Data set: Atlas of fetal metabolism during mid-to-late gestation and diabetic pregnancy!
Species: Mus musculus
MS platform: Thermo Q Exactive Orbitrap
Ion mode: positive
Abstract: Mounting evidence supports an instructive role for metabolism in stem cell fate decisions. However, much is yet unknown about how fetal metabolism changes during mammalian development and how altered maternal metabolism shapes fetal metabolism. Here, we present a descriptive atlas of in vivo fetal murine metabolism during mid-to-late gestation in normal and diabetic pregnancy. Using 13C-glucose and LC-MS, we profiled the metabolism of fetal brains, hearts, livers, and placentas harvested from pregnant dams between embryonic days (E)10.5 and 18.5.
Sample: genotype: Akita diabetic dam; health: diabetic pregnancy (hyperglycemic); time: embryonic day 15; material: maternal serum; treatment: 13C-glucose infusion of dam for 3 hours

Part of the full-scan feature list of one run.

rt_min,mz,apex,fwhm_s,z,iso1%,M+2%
7.99,315.0856,4.1e5,22,-,-,-
7.99,293.1237,3.6e5,24,-,-,-
7.99,637.1135,3.1e5,13,2,82,-
7.99,314.9220,3.1e5,22,-,-,-
7.99,293.0498,2.4e5,24,-,-,-
7.99,649.0958,2.2e5,12,-,-,-
7.99,607.1558,2.1e5,16,1,43,-
7.99,802.1328,1.5e5,9,1,67,-
7.99,315.1329,1.5e5,22,-,-,-
7.99,315.0297,1.5e5,16,-,-,-
7.99,506.1381,1.2e5,15,-,-,-
7.99,146.0432,9.3e4,24,-,-,-
7.99,400.2425,7.3e4,129,-,-,-
7.99,391.2826,6.8e4,55,-,-,-
7.99,313.1746,6.0e4,43,-,-,-
7.99,330.1681,5.9e4,34,-,-,-
7.99,70.0645,5.1e4,19,-,-,-
7.99,73.5244,4.9e4,18,-,-,-
8.05,943.1839,3.8e5,13,1,62,60
8.05,638.1143,3.4e5,13,-,-,-
8.05,497.0545,2.8e5,10,-,-,-
8.05,337.0481,2.7e5,25,-,-,-
8.05,76.0397,2.1e5,22,-,-,-
8.05,78.7658,1.9e5,19,-,-,-
8.05,332.0925,1.7e5,16,-,-,-
8.05,371.0740,1.7e5,31,-,-,-
8.05,222.0785,1.6e5,22,-,-,-
8.05,374.1029,1.4e5,15,-,-,-
8.05,88.0385,1.1e5,19,-,-,-
8.05,629.6260,9.1e4,13,-,-,-
8.05,123.0401,7.2e4,16,-,-,-
8.05,150.0667,6.5e4,15,-,-,-
8.10,168.0432,2.9e5,16,-,-,-
8.10,384.1132,2.0e5,13,-,-,-
8.10,176.0750,1.2e5,13,-,-,-
8.10,315.1071,1.0e5,22,-,-,-
8.10,315.9214,1.0e5,15,-,-,-
8.10,164.0913,8.9e4,19,-,-,-
8.10,212.1269,8.9e4,39,-,-,-
8.10,116.1068,8.1e4,22,-,-,-
8.10,164.0662,5.1e4,9,-,-,-
8.15,179.1125,3.0e5,16,-,-,-
8.15,192.1589,2.9e5,13,-,-,-
8.15,490.1612,2.7e5,16,1,35,-
8.15,116.0705,2.0e5,16,-,-,-
8.15,113.0709,1.9e5,16,-,-,-
8.15,468.1918,9.7e4,13,-,-,-
8.15,363.0342,7.6e4,16,-,-,-
8.15,230.1394,6.0e4,96,-,-,-
8.15,162.1120,5.8e4,19,-,-,-
8.15,162.0860,5.4e4,13,-,-,-
8.15,617.1773,5.3e4,41,-,-,-
8.15,473.0084,5.1e4,54,-,-,-
8.15,133.0967,5.1e4,13,-,-,-
8.15,86.0603,4.6e4,77,-,-,-
8.15,119.0895,4.0e4,96,-,-,-
8.15,115.0865,3.6e4,13,-,-,-
8.20,239.1380,3.4e5,135,-,-,-
8.20,471.0045,3.2e5,63,-,-,-
8.20,177.0995,3.0e5,16,-,-,-
8.20,176.1643,2.5e5,16,-,-,-
8.20,176.0782,2.3e5,13,-,-,-
8.20,176.1107,1.8e5,13,-,-,-
8.20,144.0650,1.1e5,13,-,-,-
8.20,176.0383,1.0e5,16,-,-,-
8.20,212.0838,8.7e4,57,-,-,-
8.20,429.9780,8.6e4,69,-,-,-
8.20,158.0443,8.2e4,16,-,-,-
8.20,504.1840,7.9e4,19,-,-,-
8.20,387.1890,7.3e4,9,-,-,-
8.20,241.1536,5.8e4,129,-,-,-
8.20,651.1068,5.4e4,19,-,-,-
8.20,188.1277,3.4e4,89,-,-,-
8.20,198.0844,3.4e4,15,-,-,-
8.20,212.0738,2.8e4,44,-,-,-
8.20,186.1062,2.5e4,38,-,-,-
8.26,334.0811,2.7e5,19,-,-,-
8.26,351.1075,1.0e5,22,-,-,-
8.26,212.0624,9.7e4,57,-,-,-
8.26,212.1049,9.2e4,41,-,-,-
8.26,238.0912,6.5e4,19,-,-,-
8.26,673.0640,5.4e4,12,-,-,-
8.26,237.1953,3.0e4,86,-,-,-
8.26,112.0869,2.6e4,47,-,-,-
8.26,195.0872,2.6e4,32,-,-,-
8.31,669.0689,1.4e5,15,1,59,70
8.31,214.0984,9.3e4,78,-,-,-
8.31,245.1122,5.1e4,16,-,-,-
8.31,255.0458,4.8e4,19,-,-,-
8.31,376.9915,4.8e4,12,-,-,-
8.31,212.1079,3.3e4,41,-,-,-
8.31,228.1951,2.7e4,47,-,-,-
8.36,173.0205,3.8e5,15,-,-,-
8.36,360.1485,1.4e5,31,1,25,-
8.36,235.0539,1.2e5,19,-,-,-
8.36,212.1762,1.0e5,51,-,-,-
8.36,88.1124,7.9e4,19,-,-,-
8.36,247.1277,2.8e4,12,-,-,-
8.36,134.0808,2.8e4,15,-,-,-
8.36,549.1505,2.4e4,12,-,-,-
8.36,687.0460,1.8e4,15,-,-,-
8.41,236.0890,1.4e5,19,-,-,-
8.41,446.1779,8.4e4,16,-,-,-
8.41,664.0733,6.0e4,16,1,65,-
8.41,106.0863,5.1e4,25,-,-,-
8.41,240.1415,4.5e4,96,-,-,-
8.41,257.0610,4.5e4,19,-,-,-
8.41,189.0863,4.1e4,22,-,-,-
8.41,366.1687,3.4e4,19,-,-,-
8.41,313.0683,3.4e4,12,-,-,-
8.41,343.1220,3.1e4,19,-,-,-
8.41,541.0800,2.4e4,19,-,-,-
8.41,212.0776,2.2e4,22,-,-,-
8.41,152.1277,2.1e4,35,-,-,-
8.46,195.0420,2.4e5,16,-,-,-
8.46,235.1313,1.8e5,19,-,-,-
8.46,234.9936,1.7e5,12,-,-,-
8.46,235.0793,1.6e5,16,-,-,-
8.46,205.0813,1.5e5,16,-,-,-
8.46,305.1443,1.4e5,13,1,28,-
8.46,257.0734,1.1e5,19,-,-,-
8.46,146.0266,1.1e5,19,-,-,-
8.46,212.1283,1.0e5,51,-,-,-
8.46,235.0491,8.7e4,16,-,-,-
8.46,212.0101,8.6e4,28,-,-,-
8.46,235.1018,8.6e4,19,-,-,-
8.46,371.9953,6.8e4,13,-,-,-
8.46,172.0711,6.8e4,19,-,-,-
8.46,212.0577,5.5e4,22,-,-,-
8.46,235.1074,5.4e4,12,-,-,-
8.46,663.0746,4.9e4,16,-,-,-
8.46,428.0351,4.7e4,16,-,-,-
8.46,680.0515,2.8e4,13,-,-,-
8.46,308.1153,2.2e4,16,-,-,-
8.46,135.0663,2.2e4,28,-,-,-
8.46,262.0368,2.1e4,12,-,-,-
8.46,212.1109,2.1e4,25,-,-,-
8.51,326.1253,2.6e5,16,1,24,-
8.51,168.0287,9.0e4,16,-,-,-
8.51,234.9987,9.0e4,19,-,-,-
8.51,370.9979,7.6e4,16,-,-,-
8.51,332.1454,5.8e4,13,-,-,-
8.51,210.0604,3.6e4,22,-,-,-
8.51,214.0139,3.3e4,13,-,-,-
8.51,206.0659,2.9e4,48,-,-,-
8.51,329.0818,2.8e4,32,-,-,-
8.51,235.1175,2.6e4,16,-,-,-
8.51,192.0496,1.9e4,19,-,-,-
8.57,263.0122,2.1e5,16,-,-,-
8.57,191.0656,1.2e5,16,-,-,-
8.57,212.0425,1.1e5,16,-,-,-
8.57,109.0761,9.7e4,19,-,-,-
8.57,122.0810,9.0e4,93,-,-,-
8.57,231.0967,7.2e4,16,-,-,-
8.57,152.0468,6.9e4,99,-,-,-
8.57,260.0520,5.6e4,13,-,-,-
8.57,555.0888,5.3e4,16,-,-,-
8.57,315.0590,5.2e4,19,-,-,-
8.57,472.0082,4.7e4,47,-,-,-
8.57,523.0698,4.5e4,22,-,-,-
8.57,314.9331,4.1e4,32,-,-,-
8.57,256.2627,2.7e4,35,-,-,-
8.57,251.0688,2.2e4,29,-,-,-
8.62,331.0523,1.7e5,38,-,-,-
8.62,449.0695,8.7e4,13,-,-,-
8.62,329.0941,7.5e4,26,-,-,-
8.62,157.0797,7.0e4,47,-,-,-
8.62,175.0821,6.6e4,16,-,-,-
8.62,255.0635,6.0e4,13,-,-,-
8.62,433.0921,5.7e4,13,-,-,-
8.62,255.0077,5.3e4,16,-,-,-
8.62,365.1038,4.9e4,22,-,-,-
8.62,669.2194,2.2e4,13,-,-,-
8.62,181.0894,1.9e4,22,-,-,-
8.68,234.0763,3.8e5,23,-,-,-
8.68,377.1441,3.5e5,19,-,-,-
8.68,323.1799,1.8e5,16,-,-,-
8.68,122.0269,1.7e5,92,-,-,-
8.68,371.1854,1.4e5,26,-,-,-
8.68,315.1567,9.3e4,35,-,-,-
8.68,376.1410,6.1e4,19,-,-,-
8.68,136.0965,3.7e4,19,-,-,-
8.68,203.0520,3.2e4,16,-,-,-
8.68,337.1514,2.1e4,13,-,-,-
8.73,400.1433,4.0e5,17,1,18,-
8.73,285.0683,1.5e5,13,-,-,-
8.73,315.1843,1.4e5,13,-,-,-
8.73,312.1745,6.9e4,13,-,-,-
8.73,393.1179,6.8e4,16,-,-,-
8.73,250.0499,6.1e4,22,-,-,-
8.73,331.1457,4.1e4,13,-,-,-
8.73,217.1540,3.9e4,13,-,-,-
8.73,110.0713,3.1e4,44,-,-,-
8.73,257.1521,2.7e4,22,-,-,-
8.73,142.0859,2.1e4,35,-,-,-
8.73,166.1069,1.9e4,32,-,-,-
8.79,262.1023,1.2e5,16,-,-,-
8.79,164.0078,7.9e4,13,-,-,-
8.79,241.0478,4.3e4,13,-,-,-
8.79,229.1118,3.2e4,17,-,-,-
8.79,447.9886,2.5e4,38,-,-,-
8.84,142.0260,4.1e5,16,-,-,-
8.84,276.1545,2.7e5,16,-,-,-
8.84,223.0915,1.6e5,26,1,22,-
8.84,234.1327,3.9e4,89,-,-,-
8.84,125.0707,2.9e4,89,-,-,-
8.90,429.0200,1.3e5,51,-,-,-
8.90,293.0642,9.9e4,29,-,-,-
8.90,736.6226,6.0e4,26,-,-,-
8.95,307.1122,4.2e5,23,1,13,-
8.95,353.9190,1.4e5,25,-,-,-
8.95,293.1622,1.2e5,19,-,-,-
8.95,176.9609,1.0e5,45,-,-,-
8.95,526.9965,8.9e4,35,-,-,-
8.95,350.1541,4.7e4,16,-,-,-
8.95,193.9874,4.0e4,42,-,-,-
9.00,293.0458,3.2e5,35,-,-,-
9.00,438.8405,2.4e5,19,-,-,-
9.00,98.9843,2.3e5,16,-,-,-
9.00,531.8617,1.4e5,16,-,-,-
9.00,293.0267,1.3e5,28,-,-,-
9.00,514.8353,1.3e5,16,-,-,-
9.00,218.9421,1.1e5,19,-,-,-
9.00,400.8991,1.0e5,16,-,-,-
9.00,116.0106,9.8e4,16,-,-,-
9.00,293.1339,8.5e4,35,-,-,-
9.00,120.9659,7.1e4,19,-,-,-
9.00,777.2595,4.6e4,32,-,-,-
9.00,536.8174,3.6e4,16,-,-,-
9.00,624.9723,2.8e4,13,-,-,-
9.06,293.1138,4.1e5,32,1,14,-
9.06,160.0599,3.6e5,32,-,-,-
9.06,292.9584,2.6e5,13,-,-,-
9.06,293.0378,2.5e5,32,-,-,-
9.06,198.0966,2.4e5,19,-,-,-
9.06,414.8823,2.2e5,22,-,-,-
9.06,403.0822,2.0e5,19,-,-,-
9.06,336.8923,1.3e5,25,-,-,-
9.06,239.9242,8.0e4,13,-,-,-
9.06,360.1271,6.7e4,13,-,-,-
9.06,414.8952,6.0e4,13,-,-,-
9.06,777.3199,5.6e4,35,-,-,-
9.06,654.7668,5.6e4,19,-,-,-
9.06,756.4683,5.4e4,38,-,-,-
9.06,247.0915,4.8e4,28,-,-,-
9.06,799.3545,4.4e4,26,-,-,-
9.06,90.0916,3.6e4,48,-,-,-
9.06,195.1221,3.4e4,86,-,-,-
9.06,822.9536,3.4e4,26,-,-,-
9.06,628.0097,2.9e4,19,-,-,-
9.11,293.1101,3.6e5,22,1,12,-
9.11,293.1186,1.7e5,32,-,-,-
9.11,102.0542,1.1e5,32,-,-,-
9.11,178.0163,7.3e4,16,-,-,-
9.11,756.4999,7.1e4,38,-,-,-
9.11,756.3575,6.6e4,29,-,-,-
9.11,351.1864,5.8e4,13,-,-,-
9.11,88.0387,3.5e4,25,-,-,-
9.11,436.8638,3.1e4,16,-,-,-
9.11,132.0614,2.7e4,19,-,-,-
9.17,146.0443,3.5e5,16,-,-,-
9.17,256.9269,1.2e5,32,-,-,-
9.17,280.0479,5.7e4,16,-,-,-
9.17,608.9951,5.6e4,35,-,-,-
9.17,293.9688,4.3e4,22,-,-,-
9.17,158.0807,2.3e4,29,-,-,-
9.22,214.0314,4.2e5,16,-,-,-
9.22,74.0969,3.7e5,19,-,-,-
9.22,293.1441,8.4e4,38,-,-,-
9.22,365.1537,6.9e4,13,-,-,-
9.22,278.9090,6.9e4,25,-,-,-
9.22,273.9535,4.2e4,28,-,-,-
9.22,338.9000,3.8e4,38,-,-,-
9.22,554.8150,3.3e4,12,-,-,-
9.22,756.2528,2.9e4,32,-,-,-
9.22,144.0651,2.6e4,29,-,-,-
9.27,508.0008,9.2e4,15,-,-,-
9.27,131.1176,7.3e4,19,-,-,-
9.27,728.9524,5.4e4,35,-,-,-
9.27,151.1113,2.7e4,25,-,-,-
9.32,511.0192,3.1e5,45,1,22,12
9.32,234.0763,1.4e5,32,-,-,-
9.32,353.1326,9.1e4,15,-,-,-
9.32,276.1948,8.0e4,134,-,-,-
9.32,240.9241,6.7e4,32,-,-,-
9.32,212.0106,5.1e4,25,-,-,-
9.32,650.9514,4.8e4,22,-,-,-
9.32,198.9428,4.3e4,22,-,-,-
9.32,219.1737,4.1e4,96,-,-,-
9.37,413.0425,4.5e5,48,1,23,10
9.37,142.9476,7.6e4,29,-,-,-
9.37,205.1541,4.7e4,16,-,-,-
9.37,799.5256,4.6e4,22,-,-,-
9.37,755.8459,3.2e4,29,-,-,-
9.37,349.0061,3.2e4,16,-,-,-
9.37,432.0575,3.1e4,29,-,-,-
9.37,415.0299,2.3e4,22,-,-,-
9.37,146.0807,2.2e4,16,-,-,-
9.37,102.0553,2.1e4,22,-,-,-
9.42,343.1904,4.0e5,16,-,-,-
9.42,295.1487,3.2e5,19,1,24,13
9.42,315.1842,2.0e5,19,-,-,-
9.42,340.1804,1.6e5,16,1,29,-
9.42,312.1742,8.4e4,16,-,-,-
9.42,301.1687,6.9e4,19,-,-,-
9.42,342.1874,5.6e4,13,-,-,-
9.42,314.9274,4.7e4,13,-,-,-
9.42,533.0014,4.5e4,19,-,-,-
9.42,291.1543,3.3e4,13,-,-,-
9.42,318.0579,3.3e4,22,-,-,-
9.42,729.0928,3.0e4,22,-,-,-
9.42,331.1463,3.0e4,13,-,-,-
9.42,147.1123,2.9e4,16,-,-,-
9.42,570.9854,2.7e4,19,-,-,-
9.42,228.1951,2.6e4,25,-,-,-
9.48,291.1288,1.5e5,13,-,-,-
9.48,205.1177,1.4e5,16,-,-,-
9.48,315.1563,5.4e4,25,-,-,-
9.48,727.1016,5.0e4,19,-,-,-
9.48,257.1525,3.2e4,13,-,-,-
9.48,327.0068,2.0e4,16,-,-,-
9.53,337.0477,1.3e5,16,-,-,-
9.53,435.0243,1.3e5,19,-,-,-
9.53,104.0785,1.3e5,16,-,-,-
9.53,212.0132,7.5e4,70,-,-,-
9.53,104.1347,6.2e4,19,-,-,-
9.59,317.0636,3.7e5,44,-,-,-
9.59,434.9895,8.4e4,35,-,-,-
9.59,452.0159,4.2e4,25,-,-,-
9.59,527.9548,3.8e4,22,-,-,-
9.64,265.1106,2.8e5,22,-,-,-
9.69,607.1550,2.5e5,22,-,-,-
9.69,104.1102,1.1e5,16,-,-,-
9.69,104.0949,8.4e4,22,-,-,-
9.74,354.0395,2.8e5,22,-,-,-
9.74,73.3990,9.4e4,12,-,-,-
9.79,132.0615,2.9e5,16,-,-,-
9.79,372.0697,1.9e5,25,-,-,-
9.79,86.0593,1.0e5,25,-,-,-
9.79,132.0568,9.6e4,16,-,-,-
9.79,88.0362,6.9e4,19,-,-,-
9.84,88.0388,3.6e5,13,-,-,-
9.84,429.9788,3.5e5,25,-,-,-
9.84,146.0435,2.9e5,13,-,-,-
9.84,877.2781,2.7e5,19,-,-,-
9.84,73.5243,2.3e5,16,-,-,-
9.84,114.0550,1.8e5,16,-,-,-
9.84,102.0509,1.7e5,19,-,-,-
9.84,915.2243,1.4e5,29,-,-,-
9.84,447.9886,1.3e5,25,-,-,-
9.84,499.0585,1.0e5,22,-,-,-
9.84,101.0463,9.2e4,16,-,-,-
9.84,213.0934,9.1e4,54,-,-,-
9.90,292.9567,4.3e5,29,-,-,-
9.90,293.0175,3.3e5,19,-,-,-
9.90,276.1553,2.8e5,13,-,-,-
9.90,304.1599,2.4e5,10,-,-,-
9.90,346.0085,2.3e5,25,-,-,-
9.90,350.0139,1.3e5,29,-,-,-
9.90,132.0588,1.2e5,19,-,-,-
9.95,504.1845,3.0e5,32,-,-,-
10.01,124.0868,5.5e4,59,-,-,-
10.06,629.1503,1.2e5,10,-,-,-
10.06,400.2427,5.6e4,63,-,-,-
10.06,198.0967,5.5e4,43,-,-,-
10.06,526.1662,4.9e4,13,-,-,-
10.06,192.0496,4.9e4,17,-,-,-
10.06,204.1470,4.1e4,17,-,-,-
10.06,78.7689,2.8e4,17,-,-,-
10.12,315.0704,2.4e5,20,-,-,-
10.12,337.0603,1.4e5,17,-,-,-
10.12,309.1645,1.3e5,20,1,16,-
10.12,256.1645,7.1e4,59,-,-,-
10.12,429.0203,6.5e4,13,-,-,-
10.12,527.9554,5.5e4,13,-,-,-
10.12,276.1948,5.4e4,73,-,-,-
10.12,230.1393,3.5e4,59,-,-,-
10.12,299.3043,3.1e4,53,-,-,-
10.12,188.1276,3.0e4,66,-,-,-
10.12,119.0895,2.8e4,63,-,-,-
10.17,435.0374,6.0e4,13,-,-,-
10.17,154.0438,2.0e4,56,-,-,-
10.17,158.0808,1.9e4,70,-,-,-
10.17,164.0913,1.6e4,56,-,-,-
10.23,156.0763,2.1e5,23,-,-,-
10.23,613.1568,1.6e5,13,-,-,-
10.23,142.9477,1.4e5,13,-,-,-
10.23,238.0371,6.7e4,13,-,-,-
10.23,122.0810,3.8e4,56,-,-,-
10.23,155.1062,2.0e4,387,-,-,-
10.23,280.1613,1.5e4,53,-,-,-
10.23,212.0795,1.5e4,20,-,-,-
10.23,141.1131,1.2e4,56,-,-,-
10.23,434.9897,1.2e4,27,-,-,-
10.23,160.1328,9.6e3,56,-,-,-
10.28,194.0654,1.4e5,17,-,-,-
10.28,177.0389,8.1e4,20,-,-,-
10.28,199.0207,4.9e4,14,-,-,-
10.28,291.0482,4.0e4,14,-,-,-
10.28,186.1483,2.2e4,387,-,-,-
